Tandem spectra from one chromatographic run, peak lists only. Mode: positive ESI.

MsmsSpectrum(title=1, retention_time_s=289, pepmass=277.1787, mzs=np.array([125.094, 127.078, 133.087, 153.077, 159.102, 179.088, 193.116, 234.126, 243.205, 260.211]), intensities=np.array([67, 75, 77, 100, 71, 72, 68, 81, 83, 72]))

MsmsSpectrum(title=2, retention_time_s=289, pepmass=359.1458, mzs=np.array([117.891, 163.075, 183.145, 199.094, 225.107, 226.121, 323.151, 339.209, 357.192, 359.144]), intensities=np.array([13, 100, 13, 14, 17, 15, 12, 15, 18, 82]))

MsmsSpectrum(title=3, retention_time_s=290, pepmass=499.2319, mzs=np.array([151.037, 183.099, 233.080, 261.071, 261.107, 262.122, 269.133, 335.141, 393.175, 441.039]), intensities=np.array([5, 7, 8, 9, 100, 11, 20, 4, 5, 5]))

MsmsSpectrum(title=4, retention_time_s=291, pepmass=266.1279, mzs=np.array([163.078, 172.975, 173.084, 174.084, 182.020, 190.982, 219.048, 237.060, 247.122, 248.140]), intensities=np.array([100, 59, 68, 69, 60, 77, 81, 57, 63, 63]))

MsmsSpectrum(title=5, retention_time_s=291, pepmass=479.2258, mzs=np.array([105.032, 125.101, 232.938, 233.077, 234.084, 269.094, 269.134, 270.128, 477.274, 477.305]), intensities=np.array([4, 2, 2, 100, 11, 3, 28, 2, 2, 3]))

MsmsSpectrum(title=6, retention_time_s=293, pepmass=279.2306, mzs=np.array([95.085, 97.104, 109.102, 113.094, 153.130, 161.121, 261.215, 277.167, 277.217, 279.228]), intensities=np.array([11, 12, 15, 8, 12, 14, 12, 12, 9, 100]))

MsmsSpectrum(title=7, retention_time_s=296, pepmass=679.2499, mzs=np.array([337.052, 337.102, 338.107, 361.101, 365.132, 365.185, 366.135, 367.127, 509.234, 677.322]), intensities=np.array([9, 57, 7, 6, 100, 5, 22, 6, 5, 8]))

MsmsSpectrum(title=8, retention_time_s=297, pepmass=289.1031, mzs=np.array([95.087, 109.100, 123.082, 171.102, 253.152, 255.223, 261.123, 262.233, 271.138, 289.103]), intensities=np.array([5, 5, 4, 5, 3, 4, 3, 4, 4, 100]))

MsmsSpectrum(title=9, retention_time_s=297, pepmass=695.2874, mzs=np.array([253.159, 351.189, 351.225, 365.135, 575.252, 576.242, 635.203, 635.269, 636.279, 695.288]), intensities=np.array([23, 10, 16, 12, 16, 16, 15, 22, 14, 100]))

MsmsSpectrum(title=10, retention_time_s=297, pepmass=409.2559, mzs=np.array([105.064, 116.083, 123.121, 181.200, 197.134, 215.129, 333.166, 349.160, 407.207, 409.254]), intensities=np.array([6, 7, 7, 6, 6, 7, 7, 6, 9, 100]))

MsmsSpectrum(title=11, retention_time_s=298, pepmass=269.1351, mzs=np.array([141.097, 153.070, 194.198, 201.118, 205.123, 205.195, 216.185, 250.153, 267.156, 269.135]), intensities=np.array([8, 7, 7, 7, 6, 7, 7, 8, 8, 100]))

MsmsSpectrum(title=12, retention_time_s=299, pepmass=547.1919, mzs=np.array([231.136, 233.052, 233.082, 261.115, 329.181, 337.035, 337.105, 338.103, 529.299, 545.349]), intensities=np.array([5, 6, 25, 7, 5, 10, 100, 13, 5, 7]))

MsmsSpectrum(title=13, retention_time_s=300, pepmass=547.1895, mzs=np.array([233.075, 261.118, 262.111, 335.180, 337.101, 338.102, 339.103, 339.159, 354.092, 545.350]), intensities=np.array([20, 6, 6, 9, 100, 22, 5, 5, 5, 6]))

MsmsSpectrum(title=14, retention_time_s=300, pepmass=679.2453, mzs=np.array([82.041, 276.154, 335.183, 337.053, 337.104, 338.107, 339.118, 365.130, 366.137, 367.113]), intensities=np.array([4, 4, 5, 6, 65, 9, 5, 100, 23, 4]))

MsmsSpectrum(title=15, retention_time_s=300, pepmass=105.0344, mzs=np.array([105.001, 105.033, 105.074, 105.206]), intensities=np.array([16, 100, 14, 4]))

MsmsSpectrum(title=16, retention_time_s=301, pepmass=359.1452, mzs=np.array([105.033, 163.070, 207.086, 218.082, 237.117, 249.038, 261.047, 267.014, 357.206, 359.144]), intensities=np.array([12, 33, 8, 9, 10, 11, 12, 9, 9, 100]))

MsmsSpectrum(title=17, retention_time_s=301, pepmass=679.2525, mzs=np.array([337.100, 338.093, 339.113, 365.052, 365.133, 366.139, 367.112, 367.143, 369.056, 381.186]), intensities=np.array([53, 12, 5, 11, 100, 26, 7, 8, 5, 6]))

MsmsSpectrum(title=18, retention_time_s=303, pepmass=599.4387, mzs=np.array([117.092, 175.130, 233.180, 261.115, 291.215, 359.145, 365.132, 407.045, 597.315, 599.437]), intensities=np.array([100, 85, 27, 48, 47, 44, 96, 26, 27, 49]))

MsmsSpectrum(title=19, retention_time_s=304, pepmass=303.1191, mzs=np.array([129.096, 163.081, 177.056, 210.010, 245.116, 283.154, 283.184, 286.101, 301.140, 303.119]), intensities=np.array([5, 8, 5, 5, 6, 7, 5, 4, 7, 100]))

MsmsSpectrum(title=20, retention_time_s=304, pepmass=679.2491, mzs=np.array([335.224, 337.103, 338.108, 365.015, 365.134, 365.197, 365.224, 366.141, 367.243, 471.161]), intensities=np.array([6, 70, 8, 4, 100, 4, 5, 35, 5, 5]))

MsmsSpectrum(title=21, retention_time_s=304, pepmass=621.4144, mzs=np.array([177.092, 233.079, 307.084, 317.179, 335.212, 337.110, 340.245, 385.200, 619.383, 621.418]), intensities=np.array([12, 19, 15, 12, 13, 22, 13, 19, 12, 100]))

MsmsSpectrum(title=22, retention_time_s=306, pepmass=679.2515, mzs=np.array([337.034, 337.104, 338.106, 351.212, 351.224, 365.135, 365.208, 366.090, 366.141, 367.147]), intensities=np.array([10, 78, 18, 6, 7, 100, 7, 4, 35, 5]))

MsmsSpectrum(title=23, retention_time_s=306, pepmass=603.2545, mzs=np.array([245.134, 261.068, 261.114, 262.111, 363.173, 365.084, 365.137, 366.137, 367.142, 417.219]), intensities=np.array([10, 14, 40, 11, 8, 31, 100, 33, 10, 8]))

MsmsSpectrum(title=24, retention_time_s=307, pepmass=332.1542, mzs=np.array([94.076, 97.099, 105.022, 105.038, 113.075, 149.058, 153.092, 155.146, 259.177, 315.066]), intensities=np.array([13, 15, 22, 18, 13, 100, 18, 12, 14, 13]))

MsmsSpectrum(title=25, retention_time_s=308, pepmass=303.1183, mzs=np.array([125.089, 143.065, 189.043, 197.110, 216.090, 261.118, 282.072, 297.136, 301.235, 303.114]), intensities=np.array([21, 13, 18, 15, 15, 11, 14, 14, 11, 100]))

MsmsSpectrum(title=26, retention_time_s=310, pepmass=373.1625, mzs=np.array([83.084, 136.049, 149.062, 163.076, 187.104, 211.131, 221.146, 261.107, 267.093, 355.288]), intensities=np.array([29, 34, 100, 44, 22, 23, 32, 24, 25, 28]))

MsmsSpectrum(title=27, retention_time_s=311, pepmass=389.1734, mzs=np.array([149.019, 177.087, 190.955, 192.946, 208.956, 211.098, 291.239, 341.126, 359.113, 387.201]), intensities=np.array([37, 29, 46, 40, 29, 33, 30, 100, 56, 37]))

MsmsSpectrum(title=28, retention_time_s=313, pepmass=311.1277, mzs=np.array([142.908, 165.079, 184.137, 199.129, 255.130, 277.217, 291.189, 292.193, 295.218, 311.126]), intensities=np.array([12, 17, 12, 12, 24, 20, 12, 12, 15, 100]))

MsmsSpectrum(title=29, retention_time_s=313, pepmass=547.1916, mzs=np.array([233.082, 261.112, 336.234, 337.031, 337.099, 338.084, 338.115, 377.213, 505.275, 545.319]), intensities=np.array([14, 17, 5, 8, 100, 12, 15, 6, 6, 11]))

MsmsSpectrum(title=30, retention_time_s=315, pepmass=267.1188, mzs=np.array([83.029, 93.075, 95.034, 95.089, 107.051, 126.095, 137.098, 181.102, 265.101, 267.118]), intensities=np.array([5, 5, 5, 5, 5, 5, 6, 7, 6, 100]))

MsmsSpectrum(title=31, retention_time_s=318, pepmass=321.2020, mzs=np.array([173.142, 183.102, 195.088, 231.166, 235.090, 261.226, 279.110, 304.202, 319.227, 321.204]), intensities=np.array([13, 11, 11, 11, 11, 11, 16, 22, 12, 100]))

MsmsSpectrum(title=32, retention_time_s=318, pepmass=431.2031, mzs=np.array([149.062, 176.085, 221.116, 239.130, 265.140, 266.124, 279.153, 343.142, 414.255, 429.188]), intensities=np.array([43, 16, 75, 17, 100, 18, 13, 18, 13, 26]))

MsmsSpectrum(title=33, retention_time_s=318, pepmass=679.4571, mzs=np.array([321.104, 337.103, 338.113, 365.136, 366.134, 367.132, 367.224, 381.126, 677.436, 679.456]), intensities=np.array([4, 20, 5, 52, 10, 3, 3, 8, 3, 100]))

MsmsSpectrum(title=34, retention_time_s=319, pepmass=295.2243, mzs=np.array([105.068, 161.130, 179.142, 189.129, 231.213, 233.220, 261.219, 277.211, 279.230, 295.222]), intensities=np.array([9, 10, 13, 9, 10, 8, 11, 45, 56, 100]))

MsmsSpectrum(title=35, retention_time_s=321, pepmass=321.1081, mzs=np.array([97.106, 105.032, 119.074, 207.031, 235.096, 266.266, 269.180, 319.217, 319.298, 321.109]), intensities=np.array([28, 23, 30, 22, 28, 37, 31, 39, 100, 34]))

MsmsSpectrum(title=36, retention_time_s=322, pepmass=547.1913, mzs=np.array([169.094, 233.074, 261.107, 335.219, 336.226, 337.102, 337.238, 338.105, 545.176, 545.340]), intensities=np.array([6, 33, 5, 19, 9, 100, 7, 20, 11, 9]))

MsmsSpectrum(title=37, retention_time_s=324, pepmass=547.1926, mzs=np.array([231.092, 233.052, 233.078, 335.209, 336.991, 337.102, 337.188, 338.111, 545.176, 545.331]), intensities=np.array([6, 5, 12, 11, 4, 100, 4, 14, 4, 7]))

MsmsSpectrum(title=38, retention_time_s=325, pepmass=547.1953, mzs=np.array([105.032, 162.111, 213.112, 230.122, 231.127, 337.105, 338.101, 355.107, 374.230, 545.300]), intensities=np.array([16, 15, 17, 16, 18, 100, 17, 14, 15, 15]))

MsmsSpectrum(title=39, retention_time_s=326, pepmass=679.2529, mzs=np.array([127.114, 149.060, 337.105, 363.176, 365.129, 365.219, 366.136, 367.172, 462.096, 633.276]), intensities=np.array([32, 29, 74, 43, 100, 41, 25, 32, 26, 32]))

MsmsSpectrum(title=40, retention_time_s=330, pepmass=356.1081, mzs=np.array([105.033, 149.063, 153.124, 191.073, 207.138, 231.106, 311.086, 319.204, 337.244, 356.105]), intensities=np.array([24, 100, 13, 14, 13, 15, 15, 14, 15, 20]))

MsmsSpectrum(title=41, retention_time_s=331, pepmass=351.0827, mzs=np.array([101.058, 105.033, 149.039, 149.063, 150.059, 163.059, 215.022, 222.061, 334.186, 349.201]), intensities=np.array([19, 33, 21, 100, 19, 19, 25, 22, 26, 51]))

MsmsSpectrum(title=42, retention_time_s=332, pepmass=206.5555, mzs=np.array([96.040, 105.015, 105.032, 107.070, 164.980, 165.100, 172.099, 179.001, 189.112, 197.008]), intensities=np.array([20, 20, 100, 16, 4, 15, 14, 19, 11, 21]))

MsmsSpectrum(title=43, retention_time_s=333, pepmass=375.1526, mzs=np.array([99.083, 105.034, 127.105, 139.072, 149.058, 150.061, 174.121, 191.136, 216.139, 373.247]), intensities=np.array([10, 11, 10, 13, 100, 17, 10, 10, 10, 14]))

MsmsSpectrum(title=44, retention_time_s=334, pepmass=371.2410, mzs=np.array([125.094, 126.097, 127.111, 148.118, 149.060, 195.064, 227.128, 267.055, 353.733, 371.242]), intensities=np.array([8, 5, 6, 6, 12, 5, 12, 6, 6, 100]))

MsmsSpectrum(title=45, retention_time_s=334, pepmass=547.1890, mzs=np.array([105.034, 233.075, 279.158, 307.175, 337.102, 338.107, 339.105, 403.258, 545.182, 545.332]), intensities=np.array([2, 9, 2, 2, 100, 20, 3, 2, 12, 4]))

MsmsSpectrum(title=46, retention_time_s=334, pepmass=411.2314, mzs=np.array([98.039, 149.060, 158.094, 175.148, 193.144, 199.143, 247.251, 343.255, 409.263, 411.226]), intensities=np.array([13, 11, 11, 15, 14, 14, 12, 12, 13, 100]))

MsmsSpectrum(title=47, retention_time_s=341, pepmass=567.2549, mzs=np.array([336.986, 337.103, 337.234, 338.104, 339.100, 339.114, 339.250]), intensities=np.array([2, 100, 11, 25, 2, 2, 1]))

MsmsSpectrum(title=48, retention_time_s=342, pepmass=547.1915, mzs=np.array([233.079, 234.077, 337.104, 337.223, 338.102, 339.093, 340.113, 545.175, 545.279, 545.362]), intensities=np.array([15, 3, 100, 2, 21, 3, 2, 14, 4, 25]))

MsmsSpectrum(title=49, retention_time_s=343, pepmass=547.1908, mzs=np.array([149.062, 233.078, 337.004, 337.104, 337.177, 338.107, 339.102, 545.162, 545.312, 545.357]), intensities=np.array([3, 14, 3, 100, 2, 20, 3, 3, 6, 13]))

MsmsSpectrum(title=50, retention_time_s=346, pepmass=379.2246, mzs=np.array([125.103, 149.043, 150.067, 175.015, 193.015, 238.142, 249.081, 305.149, 337.095, 379.219]), intensities=np.array([15, 14, 11, 100, 24, 12, 12, 12, 12, 29]))

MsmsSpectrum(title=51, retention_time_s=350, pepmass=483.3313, mzs=np.array([95.086, 188.206, 233.151, 253.090, 261.110, 308.295, 339.290, 340.297, 341.181, 467.338]), intensities=np.array([30, 28, 62, 28, 36, 28, 100, 66, 25, 25]))

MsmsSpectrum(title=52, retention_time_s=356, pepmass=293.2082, mzs=np.array([121.089, 125.056, 139.109, 238.100, 239.104, 251.923, 267.035, 275.196, 277.216, 293.207]), intensities=np.array([11, 9, 12, 8, 7, 8, 10, 9, 7, 100]))

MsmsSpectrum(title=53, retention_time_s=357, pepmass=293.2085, mzs=np.array([95.084, 109.100, 175.148, 182.050, 237.098, 238.094, 238.113, 275.193, 291.185, 293.208]), intensities=np.array([7, 5, 10, 11, 4, 5, 4, 5, 5, 100]))

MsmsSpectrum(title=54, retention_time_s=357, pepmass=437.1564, mzs=np.array([93.074, 181.042, 185.083, 199.135, 209.148, 217.082, 218.128, 435.274, 435.326, 437.153]), intensities=np.array([13, 14, 20, 14, 13, 14, 14, 29, 18, 100]))

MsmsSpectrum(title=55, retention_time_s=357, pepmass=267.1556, mzs=np.array([156.138, 171.087, 171.112, 175.136, 179.141, 225.147, 267.160]), intensities=np.array([10, 9, 17, 10, 11, 10, 100]))

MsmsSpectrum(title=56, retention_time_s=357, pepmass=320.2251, mzs=np.array([109.107, 145.090, 181.090, 255.999, 260.182, 279.190, 285.248, 301.199, 302.213, 318.227]), intensities=np.array([79, 75, 100, 29, 69, 44, 84, 84, 88, 61]))

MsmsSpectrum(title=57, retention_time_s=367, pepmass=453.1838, mzs=np.array([105.036, 110.076, 189.119, 218.210, 273.104, 285.096, 331.116, 331.146, 353.238, 453.186]), intensities=np.array([7, 4, 4, 4, 4, 5, 6, 14, 7, 100]))

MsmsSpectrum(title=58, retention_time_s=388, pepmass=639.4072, mzs=np.array([121.063, 133.069, 133.084, 163.071, 177.093, 177.109, 214.118, 271.270, 636.375, 639.407]), intensities=np.array([3, 3, 7, 4, 4, 4, 4, 3, 4, 100]))

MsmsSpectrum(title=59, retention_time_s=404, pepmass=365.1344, mzs=np.array([89.023, 145.088, 201.153, 202.154, 303.131, 303.216, 304.215, 325.179, 325.204, 365.130]), intensities=np.array([18, 100, 37, 11, 13, 65, 19, 10, 12, 96]))

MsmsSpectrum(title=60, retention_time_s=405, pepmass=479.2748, mzs=np.array([103.039, 133.086, 219.004, 220.009, 283.172, 405.212, 465.377, 477.305, 477.327, 479.274]), intensities=np.array([30, 50, 73, 19, 39, 20, 100, 21, 26, 45]))

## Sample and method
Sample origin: Homo sapiens
MS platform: maXis
Sample: material: skin swab; treatment: decomposition of donor body outdoors; extract: 80% methanol; method: reverse phase C18, positive ESI, maXis II; clinical group: deceased
Study: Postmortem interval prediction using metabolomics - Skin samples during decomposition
